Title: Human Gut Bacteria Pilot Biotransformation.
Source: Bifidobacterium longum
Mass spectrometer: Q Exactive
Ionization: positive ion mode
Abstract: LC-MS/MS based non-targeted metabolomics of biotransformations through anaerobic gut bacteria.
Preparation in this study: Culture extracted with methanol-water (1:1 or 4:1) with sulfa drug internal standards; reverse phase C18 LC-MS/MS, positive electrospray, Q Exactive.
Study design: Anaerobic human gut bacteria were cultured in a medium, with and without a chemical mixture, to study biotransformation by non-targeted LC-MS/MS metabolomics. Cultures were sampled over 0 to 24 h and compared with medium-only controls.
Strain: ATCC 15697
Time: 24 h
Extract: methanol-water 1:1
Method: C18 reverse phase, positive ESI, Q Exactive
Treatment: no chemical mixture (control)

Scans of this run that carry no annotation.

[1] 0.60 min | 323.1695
M/Z | abundance
191.0773 | 100
186.9126 | 84
177.0616 | 35
254.9000 | 28
142.9486 | 10
204.9234 | 7
164.9306 | 5
84.0816 | 4

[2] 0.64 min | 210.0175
M/Z | abundance
146.0193 | 100
210.0179 | 19
150.0142 | 17
117.9881 | 15
169.0952 | 8
120.0037 | 4
77.9697 | 3
